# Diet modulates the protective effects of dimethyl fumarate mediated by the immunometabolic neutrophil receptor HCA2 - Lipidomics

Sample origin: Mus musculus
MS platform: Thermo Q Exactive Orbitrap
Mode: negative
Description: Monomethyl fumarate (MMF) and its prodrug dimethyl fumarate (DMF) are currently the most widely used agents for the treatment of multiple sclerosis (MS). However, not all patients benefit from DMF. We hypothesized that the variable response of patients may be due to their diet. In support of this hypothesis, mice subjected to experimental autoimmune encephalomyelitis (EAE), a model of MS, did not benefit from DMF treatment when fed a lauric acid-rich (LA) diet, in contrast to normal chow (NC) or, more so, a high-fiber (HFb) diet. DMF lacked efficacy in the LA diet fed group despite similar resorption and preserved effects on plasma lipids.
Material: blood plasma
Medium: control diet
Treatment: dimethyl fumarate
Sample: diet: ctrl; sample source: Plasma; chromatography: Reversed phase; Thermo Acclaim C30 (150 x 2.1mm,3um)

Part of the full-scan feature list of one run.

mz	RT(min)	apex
483.7978	0.36	5.9e4
1563.8465	1.21	4.7e5
510.8789	1.21	4.0e5
1475.7921	1.24	6.0e5
1519.8207	1.24	4.9e5
1387.7406	1.24	4.9e5
500.8509	1.24	4.8e5
1343.7164	1.24	4.4e5
490.8224	1.24	4.3e5
568.8380	1.24	4.1e5
1607.8696	1.24	3.8e5
1432.7680	1.24	3.7e5
624.7116	1.24	3.3e5
584.8123	1.24	3.0e5
548.7807	1.24	2.9e5
1609.8736	1.24	2.9e5
652.8000	1.24	2.6e5
1695.9224	1.24	2.6e5
594.8404	1.24	2.4e5
636.8246	1.24	2.3e5
1653.9025	1.24	2.2e5
540.8676	1.24	1.1e5
444.6735	1.27	6.3e5
502.6325	1.27	5.4e5
1299.6881	1.27	5.0e5
488.7362	1.27	4.9e5
462.7338	1.27	4.6e5
546.6952	1.27	4.5e5
333.0070	1.27	4.5e5
540.7498	1.27	4.1e5
464.7303	1.27	3.9e5
548.6921	1.27	3.9e5
498.7652	1.27	3.8e5
616.6796	1.27	3.6e5
474.7595	1.27	3.4e5
614.6821	1.27	3.1e5
496.7678	1.27	2.9e5
478.7073	1.27	2.9e5
490.7339	1.27	2.6e5
1211.6405	1.27	2.2e5
374.0517	1.27	2.2e5
514.7396	1.27	2.0e5
411.0602	1.27	1.6e5
658.7468	1.27	1.5e5
268.8003	1.30	4.1e5
364.0233	1.30	3.6e5
395.0959	1.30	3.1e5
1255.6637	1.35	3.1e5
349.0004	1.35	2.5e5
269.0753	1.39	5.6e5
414.0958	1.39	5.5e5
709.0549	1.39	5.5e5
313.0527	1.39	3.8e5
512.2684	1.39	3.6e5
281.1392	1.39	3.5e5
450.1185	1.39	2.0e5
400.0977	1.44	6.6e5
621.1209	1.44	6.5e5
687.0734	1.44	6.1e5
671.1025	1.44	5.2e5
277.0733	1.44	4.3e5
681.0569	1.44	3.6e5
693.0837	1.44	3.4e5
412.1166	1.44	3.4e5
731.0374	1.44	2.6e5
283.0246	1.44	1.8e5
273.1705	1.48	3.4e5
496.2734	1.48	2.9e5
703.0409	1.48	2.3e5
347.0028	1.53	5.3e5
439.2464	1.53	4.9e5
359.1896	1.53	4.6e5
283.1548	1.53	4.5e5
449.2753	1.53	2.8e5
979.1660	1.53	2.0e5
1001.1462	1.53	1.9e5
963.1934	1.53	1.5e5
257.1757	1.53	1.1e5
315.1269	1.57	5.2e5
497.1670	1.57	3.3e5
331.1911	1.57	3.2e5
556.3258	1.57	2.7e5
305.1425	1.57	2.1e5
327.2175	1.57	1.4e5
1061.0796	1.57	1.1e5
365.0232	1.61	5.6e5
405.2643	1.61	3.5e5
309.0404	1.61	2.9e5
367.0203	1.61	2.1e5
1039.0989	1.61	1.3e5
307.2025	1.61	1.3e5
1055.0682	1.61	1.2e5
710.0594	1.61	7.4e4
270.1709	1.64	1.6e5
419.0788	1.64	1.6e5
360.0255	1.64	1.2e5
255.1601	1.64	1.2e5
438.2134	1.64	1.1e5
451.2702	1.64	9.8e4
395.2435	1.70	3.6e5
